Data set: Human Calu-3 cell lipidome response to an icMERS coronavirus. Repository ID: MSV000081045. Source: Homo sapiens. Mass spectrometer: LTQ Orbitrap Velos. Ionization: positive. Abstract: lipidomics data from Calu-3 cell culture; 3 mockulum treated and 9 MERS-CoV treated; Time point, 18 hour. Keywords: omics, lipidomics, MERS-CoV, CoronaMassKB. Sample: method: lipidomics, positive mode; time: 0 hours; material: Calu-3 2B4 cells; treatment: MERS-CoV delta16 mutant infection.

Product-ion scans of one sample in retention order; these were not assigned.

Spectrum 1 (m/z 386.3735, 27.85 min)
mass/charge, RelativeIntensity
369.3918, 19.34
368.3970, 100.00
350.4169, 7.22
327.2165, 4.94
326.3159, 6.90
325.3551, 8.44

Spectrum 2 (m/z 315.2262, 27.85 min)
mass/charge, RelativeIntensity
315.2271, 100.00
297.3349, 8.76
296.3314, 20.21
117.0698, 1.75

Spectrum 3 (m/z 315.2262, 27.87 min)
mass/charge, RelativeIntensity
297.3207, 75.39
296.3498, 100.00
279.2090, 3.63
259.2957, 4.64
241.2023, 3.24
231.1592, 3.12
117.0076, 7.75

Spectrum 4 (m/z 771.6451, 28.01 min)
mass/charge, RelativeIntensity
754.5660, 67.80
753.6802, 100.00
735.5276, 19.41
729.3810, 35.08
727.4807, 27.24
713.6157, 51.12
712.5534, 25.32
711.4932, 25.88
690.5820, 31.11
687.2498, 30.29
686.4969, 40.27
630.3741, 20.06
586.5778, 17.13
184.0472, 18.53

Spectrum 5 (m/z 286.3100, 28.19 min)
mass/charge, RelativeIntensity
269.1563, 15.93
268.2453, 100.00
244.1358, 4.34
226.2038, 12.57
105.0479, 3.98

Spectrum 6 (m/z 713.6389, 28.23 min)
mass/charge, RelativeIntensity
696.6226, 64.60
695.6196, 100.00
679.6002, 25.61
678.6009, 17.03
671.3588, 16.85
669.3449, 24.00
655.5148, 29.22
654.5950, 36.69
653.4325, 22.58
629.2314, 28.66
628.3534, 36.43
601.1959, 23.45
499.2828, 18.30
184.0190, 21.86

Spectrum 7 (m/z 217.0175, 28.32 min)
mass/charge, RelativeIntensity
199.0178, 51.46
198.1275, 6.85
189.0907, 36.89
176.0665, 17.14
174.9748, 9.84
173.0487, 56.25
171.1849, 5.64
161.0643, 9.79
157.9391, 14.43
157.0594, 100.00
156.1676, 6.60
154.9700, 47.78
115.0560, 7.61
95.1258, 6.11

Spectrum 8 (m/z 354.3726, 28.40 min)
mass/charge, RelativeIntensity
337.3217, 30.96
336.3765, 100.00
326.3851, 3.44
319.3497, 27.61
309.3417, 11.53
175.0753, 15.98
102.9990, 32.89

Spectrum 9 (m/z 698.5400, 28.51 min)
mass/charge, RelativeIntensity
681.5475, 100.00
642.4406, 10.86
508.3524, 3.15
452.3386, 3.92
443.4062, 4.24
311.3182, 72.27

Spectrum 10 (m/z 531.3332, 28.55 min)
mass/charge, RelativeIntensity
522.6143, 6.81
514.5167, 13.76
513.4803, 78.17
512.5948, 7.72
495.4224, 8.62
485.3884, 6.66
475.3813, 100.00
473.3333, 17.61
471.2588, 10.83
446.0539, 15.95
443.4215, 7.96
441.4405, 6.65
361.2937, 7.95
337.1770, 7.94

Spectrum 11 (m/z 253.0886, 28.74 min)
mass/charge, RelativeIntensity
236.1744, 14.33
235.2669, 100.00
217.1994, 24.21
211.0322, 59.28
207.1987, 6.68
197.1383, 7.01
195.0293, 71.34
193.0863, 33.91
177.0370, 6.52
165.2086, 7.58
151.1418, 7.26
137.1473, 9.04
111.1443, 6.30
59.0894, 33.20

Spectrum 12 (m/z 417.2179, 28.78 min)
mass/charge, RelativeIntensity
399.3200, 12.40
375.1855, 9.20
363.2337, 11.05
361.1536, 100.00
319.0834, 7.37
305.0635, 4.32

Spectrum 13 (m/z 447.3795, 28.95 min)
mass/charge, RelativeIntensity
431.1599, 20.86
430.3344, 15.28
429.3642, 100.00
411.3767, 10.64
401.4044, 9.38
389.3882, 12.89
387.4135, 9.39
365.3542, 14.83
307.1962, 17.86
294.2464, 7.70
289.0878, 53.96
149.0496, 6.57
141.0377, 40.77
99.0804, 11.72

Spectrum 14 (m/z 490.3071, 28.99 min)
mass/charge, RelativeIntensity
409.8419, 25.37
408.2376, 27.05
380.1791, 30.35
337.3395, 28.56
178.9572, 31.47
129.9048, 24.64
128.9536, 100.00
106.8996, 25.90
92.9438, 26.78
91.0549, 26.49

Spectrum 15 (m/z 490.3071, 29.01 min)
mass/charge, RelativeIntensity
481.5311, 35.65
473.4380, 90.37
472.4818, 100.00
471.7415, 28.89
455.5403, 36.78
448.5304, 17.26
444.7100, 13.70
434.3053, 13.89
432.5151, 23.30
430.4325, 22.96
429.4448, 19.21
417.4194, 17.65
416.7332, 10.86
405.0669, 17.40

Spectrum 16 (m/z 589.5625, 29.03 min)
mass/charge, RelativeIntensity
573.4849, 3.48
572.4857, 5.20
571.5519, 17.09
531.5339, 4.29
529.5039, 7.94
504.3310, 3.11
306.2743, 100.00

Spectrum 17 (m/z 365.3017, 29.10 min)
mass/charge, RelativeIntensity
348.3932, 14.29
347.3587, 100.00
329.3337, 12.52
321.3551, 8.23
309.3269, 9.24
307.3673, 21.23
305.1838, 12.02
297.1876, 12.47
291.3205, 6.54
277.2652, 13.48
122.9781, 15.32
111.0820, 12.29
109.0240, 8.83
97.0141, 12.82

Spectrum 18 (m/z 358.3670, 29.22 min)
mass/charge, RelativeIntensity
341.2566, 43.83
340.3247, 100.00
326.3171, 7.58
323.2367, 10.75
317.1414, 5.64
313.9596, 8.92
297.3349, 5.02
296.2725, 10.35
270.1722, 5.46
235.1717, 4.79
201.0919, 6.92
191.0850, 38.84
178.1950, 5.41
95.0658, 4.71

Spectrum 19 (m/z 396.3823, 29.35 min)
mass/charge, RelativeIntensity
379.4229, 7.80
378.3358, 25.61
360.4354, 16.24
354.3669, 100.00
194.1663, 7.52
193.1087, 8.16
165.0590, 8.66
152.1294, 9.07
151.0647, 15.04
137.0487, 9.64
122.9926, 10.31
111.0659, 8.26
108.9956, 14.83
95.0149, 6.23

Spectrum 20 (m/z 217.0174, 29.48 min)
mass/charge, RelativeIntensity
199.9514, 5.34
199.1569, 62.40
194.1991, 6.63
176.0322, 10.21
175.1515, 8.47
173.1097, 50.44
161.0900, 4.96
157.9321, 5.73
157.1216, 100.00
156.0012, 7.79
155.0199, 64.50
128.9234, 8.22
115.1037, 6.85
95.0943, 11.82

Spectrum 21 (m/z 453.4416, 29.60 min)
mass/charge, RelativeIntensity
436.5335, 20.18
435.4187, 100.00
417.4662, 7.35
411.4936, 3.05
397.3940, 6.19
393.3925, 10.92
375.3763, 3.22
365.3724, 3.48
259.1188, 15.12
233.2005, 7.12

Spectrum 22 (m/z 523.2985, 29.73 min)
mass/charge, RelativeIntensity
505.3679, 9.42
445.3149, 3.55
401.2580, 100.00
400.1244, 3.00
325.1945, 53.96
309.1535, 10.24
297.1447, 4.03
221.1028, 15.31
193.0213, 13.50
116.9897, 25.17

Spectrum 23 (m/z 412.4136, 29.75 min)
mass/charge, RelativeIntensity
395.2952, 19.44
394.4012, 28.90
354.2712, 18.88
352.3579, 18.97
338.3411, 24.06
336.1382, 14.32
330.2445, 18.17
301.1407, 100.00
298.3119, 16.73
218.0210, 15.08
189.0157, 41.84
171.0040, 18.01
128.9536, 38.28
123.1171, 24.86

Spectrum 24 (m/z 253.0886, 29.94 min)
mass/charge, RelativeIntensity
236.2481, 15.92
235.2815, 100.00
225.2506, 8.26
217.2072, 16.08
211.0036, 76.95
207.2479, 14.89
196.1858, 19.73
195.0549, 60.55
193.0084, 33.86
169.0255, 9.40
151.0945, 8.18
138.0295, 7.25
137.0358, 6.85
123.0856, 6.67

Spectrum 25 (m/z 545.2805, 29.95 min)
mass/charge, RelativeIntensity
545.2818, 100.00
487.4103, 2.37
450.4472, 1.64
405.3694, 3.95
357.1192, 1.67
247.0035, 1.43
140.1430, 2.62
128.9530, 3.37

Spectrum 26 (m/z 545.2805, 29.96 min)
mass/charge, RelativeIntensity
528.4630, 21.07
527.2413, 100.00
510.4525, 11.05
509.4131, 13.18
508.5649, 8.98
501.5627, 8.95
499.6903, 11.93
487.1813, 42.85
485.4066, 18.54
458.4331, 9.55
432.5156, 55.59
431.4418, 9.21
405.4694, 19.47
311.3769, 11.63

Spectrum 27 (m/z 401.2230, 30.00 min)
mass/charge, RelativeIntensity
383.3694, 12.49
382.4286, 3.37
355.4143, 3.82
346.1412, 6.53
345.1742, 100.00

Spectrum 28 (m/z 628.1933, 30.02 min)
mass/charge, RelativeIntensity
611.5364, 13.88
610.5509, 23.84
609.5283, 8.08
593.1531, 24.00
569.4006, 14.59
543.0031, 6.52
445.1433, 36.50
428.9929, 5.85
371.0810, 100.00
355.0473, 34.01
342.3515, 6.53
341.2688, 10.36
222.9932, 37.70
207.0065, 7.20

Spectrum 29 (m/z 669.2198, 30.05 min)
mass/charge, RelativeIntensity
652.4927, 43.84
651.6719, 100.00
651.0170, 29.44
650.1532, 31.71
611.7526, 46.74
608.9896, 21.36
593.6631, 20.30
587.2501, 31.79
583.7280, 27.23
571.6380, 36.64
531.4752, 18.69
399.2667, 19.47
384.4561, 45.70
295.3176, 36.88

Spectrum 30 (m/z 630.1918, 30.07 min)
mass/charge, RelativeIntensity
613.4450, 31.37
612.5410, 100.00
611.5308, 57.79
595.3507, 61.85
571.5066, 29.78
570.4384, 35.60
569.4597, 30.78
545.2916, 42.85
543.5399, 33.06
447.1863, 57.40
373.0582, 97.11
372.1036, 46.86
371.0898, 67.41
357.0201, 40.29

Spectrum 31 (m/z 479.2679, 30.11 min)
mass/charge, RelativeIntensity
462.5503, 9.15
461.4958, 100.00
460.5620, 28.55
443.5137, 6.79
435.3466, 3.94
433.4859, 6.30
423.4830, 4.66
421.4557, 10.05
419.4638, 18.51
405.4665, 11.90
403.4687, 6.28
376.4567, 3.58
341.3085, 3.80
335.0445, 5.69

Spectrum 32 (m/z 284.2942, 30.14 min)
mass/charge, RelativeIntensity
267.3261, 100.00
266.2957, 92.15
240.1764, 10.84
228.1689, 18.95
224.1074, 15.28
214.1888, 8.69
206.1849, 7.42
191.1729, 7.35
180.8971, 9.27
178.8591, 14.10
172.1143, 13.60
156.0764, 7.72
116.0320, 9.09
60.0891, 7.90

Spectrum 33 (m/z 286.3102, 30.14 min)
mass/charge, RelativeIntensity
286.3087, 100.00
268.3005, 3.35

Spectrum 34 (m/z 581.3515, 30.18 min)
mass/charge, RelativeIntensity
564.5763, 38.92
563.5458, 100.00
562.6206, 38.56
551.4260, 13.79
545.5369, 18.26
525.2542, 16.71
523.4227, 25.00
521.4072, 34.94
520.4534, 36.85
519.3926, 22.15
496.3166, 18.29
469.3997, 67.62
298.3299, 97.14
274.9631, 20.50

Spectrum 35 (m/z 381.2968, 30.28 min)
mass/charge, RelativeIntensity
363.3178, 100.00
345.3931, 11.90
335.3589, 6.41
324.2959, 6.60
323.3483, 5.12
321.3679, 14.99
307.3214, 6.52
269.2224, 4.91
268.2068, 9.77
267.2029, 4.54
237.2647, 4.55
151.1035, 7.72
137.0606, 8.13
123.0235, 12.60

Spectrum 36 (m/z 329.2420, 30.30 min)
mass/charge, RelativeIntensity
312.3009, 19.58
310.7288, 100.00
299.3735, 30.71
298.3486, 96.00
273.2061, 18.03
269.2202, 22.72
255.1335, 32.93
253.0779, 72.27
250.9807, 28.86
209.1671, 13.46
203.2279, 13.21
197.0239, 17.52
183.0817, 14.78
175.0413, 17.49

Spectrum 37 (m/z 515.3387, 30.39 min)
mass/charge, RelativeIntensity
498.3961, 31.27
497.4343, 100.00
496.5222, 33.67
479.3926, 13.95
471.3391, 10.71
459.3306, 36.04
457.2647, 19.41
455.3374, 11.80
441.3336, 21.64
427.3185, 9.75
329.2104, 25.07
321.2241, 10.39
216.9603, 35.99
209.1956, 9.72

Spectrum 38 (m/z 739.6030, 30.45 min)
mass/charge, RelativeIntensity
722.6597, 32.10
721.5583, 49.24
704.3096, 9.91
703.6076, 100.00
681.6398, 23.69
680.6216, 13.87
679.5213, 20.18
661.4575, 10.62
549.3340, 21.85
548.3687, 16.25
455.2731, 36.33
381.4217, 12.43
330.3171, 14.33
329.3273, 31.08

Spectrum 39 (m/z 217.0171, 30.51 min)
mass/charge, RelativeIntensity
200.0772, 6.93
199.0356, 73.29
198.2265, 9.67
175.9929, 10.86
175.1071, 11.37
173.0826, 47.51
161.1385, 5.73
157.9715, 8.59
157.0315, 100.00
155.0688, 37.35
114.0476, 11.02
111.0294, 14.65
107.0394, 4.90
104.0832, 4.20

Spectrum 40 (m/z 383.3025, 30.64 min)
mass/charge, RelativeIntensity
383.3021, 100.00
377.9211, 2.07
365.3230, 1.61
355.3771, 13.62
354.3727, 19.73
323.2256, 3.05
278.7096, 1.57
237.9098, 1.53
167.8128, 1.56
128.1378, 1.80
127.0704, 1.47

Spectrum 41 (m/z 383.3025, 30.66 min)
mass/charge, RelativeIntensity
366.3792, 7.92
365.4011, 61.10
354.4056, 100.00
347.3777, 6.05
341.3841, 14.79
338.3504, 3.32
327.1794, 6.60
325.2968, 8.25
324.3464, 7.34
323.2614, 72.02
295.2679, 3.67
257.1714, 5.03
228.2467, 4.71
183.1443, 3.38

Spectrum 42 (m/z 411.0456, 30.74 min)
mass/charge, RelativeIntensity
393.3038, 18.05
392.3908, 11.62
355.2477, 4.24
351.2890, 6.52
350.2496, 3.89
329.2451, 63.04
216.9546, 100.00

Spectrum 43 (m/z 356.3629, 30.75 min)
mass/charge, RelativeIntensity
341.0360, 5.33
339.3459, 6.53
338.3802, 5.64
326.3438, 9.07
316.8587, 8.15
288.0067, 5.55
287.0070, 100.00
286.0104, 15.20
285.0101, 18.53
268.9960, 48.85
267.9983, 7.87
266.9999, 12.52
231.1746, 10.14
149.0599, 8.98

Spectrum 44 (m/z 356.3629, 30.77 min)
mass/charge, RelativeIntensity
341.2676, 15.22
339.3274, 100.00
315.2980, 10.67
299.2672, 12.16
297.3241, 17.21
296.3349, 15.25
287.0453, 21.18
283.2416, 20.08
273.2219, 11.55
269.0190, 77.44
268.3340, 15.81
267.0908, 26.12
245.2697, 10.62
231.1076, 64.01

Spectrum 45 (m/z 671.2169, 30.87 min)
mass/charge, RelativeIntensity
654.4330, 16.80
653.6024, 82.23
652.8050, 46.74
639.4381, 17.30
611.3780, 44.54
597.3599, 22.44
595.6469, 100.00
594.7198, 22.51
586.2024, 18.84
573.6238, 24.01
569.3113, 17.29
444.4987, 35.84
286.2599, 65.79
266.9559, 16.78

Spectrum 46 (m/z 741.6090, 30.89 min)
mass/charge, RelativeIntensity
724.5353, 42.04
723.3925, 40.80
705.7235, 16.10
703.5851, 22.63
695.9290, 10.21
683.5906, 34.52
682.5323, 24.63
681.5587, 100.00
651.9565, 12.17
630.5940, 10.12
599.4980, 15.70
459.2805, 10.32
457.2292, 22.99
431.2216, 75.24

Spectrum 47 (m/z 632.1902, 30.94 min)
mass/charge, RelativeIntensity
615.5956, 23.68
614.6371, 100.00
613.6833, 49.63
574.5013, 30.02
573.5999, 24.84
572.5340, 18.44
569.5610, 12.05
558.5284, 11.85
547.2468, 12.69
543.5065, 18.27
523.3326, 38.08
520.3624, 16.51
449.2695, 14.76
347.2822, 28.15

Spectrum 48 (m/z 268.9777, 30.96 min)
mass/charge, RelativeIntensity
252.0851, 9.06
251.1578, 100.00
241.2591, 6.70
234.2852, 6.57
233.2357, 21.31
227.1842, 9.59
224.8704, 9.59
223.2035, 8.39
213.1033, 6.34
210.1845, 6.86
209.0736, 12.70
187.0486, 19.09
181.1346, 8.94
163.1657, 6.45

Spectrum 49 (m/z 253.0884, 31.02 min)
mass/charge, RelativeIntensity
236.2161, 12.66
235.1301, 100.00
217.1910, 14.42
211.0776, 48.97
207.2277, 9.79
197.1831, 8.98
196.1157, 15.72
194.9974, 91.31
193.0095, 36.82
177.0985, 7.75
169.0073, 7.29
138.0565, 9.31
125.1032, 6.98
59.0795, 32.15

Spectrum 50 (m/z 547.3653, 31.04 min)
mass/charge, RelativeIntensity
440.8076, 13.33
431.3388, 16.14
413.3971, 12.83
369.2047, 12.83
367.1078, 13.91
271.8706, 12.39
263.0184, 26.89
238.9995, 22.09
189.1645, 12.84
164.9206, 100.00
150.0630, 14.58
134.8795, 12.90
111.8652, 14.19
100.1123, 15.67

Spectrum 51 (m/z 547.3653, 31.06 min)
mass/charge, RelativeIntensity
538.9579, 6.73
530.4680, 29.05
529.4908, 100.00
528.6654, 21.23
519.5905, 6.89
503.4007, 8.44
501.6131, 7.64
489.4622, 29.81
488.4422, 6.15
484.5215, 5.33
473.5167, 5.78
431.4881, 5.77
263.0449, 10.18
164.9727, 5.28

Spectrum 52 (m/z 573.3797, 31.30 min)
mass/charge, RelativeIntensity
556.4374, 29.32
555.5332, 100.00
554.6251, 51.66
537.6080, 11.61
529.7359, 8.59
516.4029, 10.74
515.4750, 50.58
514.4943, 8.91
513.2081, 35.89
497.5028, 12.69
491.3413, 9.95
452.4122, 13.20
379.3369, 23.66
267.0909, 8.95

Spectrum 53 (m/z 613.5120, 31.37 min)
mass/charge, RelativeIntensity
597.5840, 18.99
596.6059, 39.02
595.4337, 100.00
578.4970, 23.33
555.3815, 42.65
553.4094, 25.42
537.5001, 23.33
529.3381, 29.22
515.4214, 74.63
502.5468, 44.22
475.5808, 16.22
419.3452, 23.52
343.3375, 17.98
286.2667, 17.71

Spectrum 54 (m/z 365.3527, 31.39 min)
mass/charge, RelativeIntensity
348.2913, 8.06
347.3128, 100.00
323.3898, 7.67
309.3174, 6.62
307.3134, 12.68
305.3468, 10.33
290.3423, 5.91
289.3583, 17.92
277.2985, 13.33
189.2405, 7.40
179.1727, 5.97
165.0787, 6.46
155.1371, 6.04
137.0913, 8.44

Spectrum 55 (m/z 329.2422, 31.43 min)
mass/charge, RelativeIntensity
329.2429, 100.00
311.1638, 1.34
299.3141, 5.21
298.3105, 18.80
280.2995, 2.04
255.1208, 1.75
226.8857, 0.65
197.0780, 0.75
195.0360, 2.69
183.0628, 0.61
98.9840, 2.07

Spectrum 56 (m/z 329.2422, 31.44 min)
mass/charge, RelativeIntensity
312.1860, 5.18
311.1412, 43.80
299.3556, 39.21
298.3164, 100.00
273.1035, 4.36
255.1632, 14.77
252.9881, 30.54
250.9725, 15.82
245.2479, 4.32
209.0896, 8.98
203.2576, 4.84
197.1542, 4.35
183.1534, 4.01
137.1248, 5.79

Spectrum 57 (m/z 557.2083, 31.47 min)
mass/charge, RelativeIntensity
540.0353, 100.00
538.3887, 8.75
497.4553, 3.42
472.3096, 5.43
357.3905, 8.22
340.0162, 21.55
183.1295, 15.72

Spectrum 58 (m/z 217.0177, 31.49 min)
mass/charge, RelativeIntensity
199.1732, 65.09
189.2262, 8.83
176.0407, 5.19
175.0771, 19.03
173.9600, 4.53
173.0835, 45.83
161.0883, 6.40
159.0647, 16.09
158.0686, 13.75
157.0916, 100.00
155.1204, 47.46
129.0710, 5.03
115.1261, 7.23
111.0613, 9.06

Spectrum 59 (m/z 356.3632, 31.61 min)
mass/charge, RelativeIntensity
339.2698, 18.25
338.3081, 100.00
324.3360, 9.05
314.3050, 6.61
312.3067, 4.82
310.3024, 10.84
301.2809, 5.65
300.2791, 10.78
298.3408, 5.35
297.1287, 4.38
296.3282, 6.28
282.3453, 4.16
234.1406, 3.99
90.0480, 6.51

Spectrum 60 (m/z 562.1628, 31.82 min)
mass/charge, RelativeIntensity
503.3384, 20.89
502.3350, 100.00
501.3321, 21.19
492.4538, 8.46
461.2610, 9.57
361.2833, 21.49
270.2099, 7.68
258.9043, 8.83
240.1001, 20.63
184.0731, 14.16
181.0253, 10.56
128.9537, 15.78
105.1103, 10.90
104.1068, 81.78
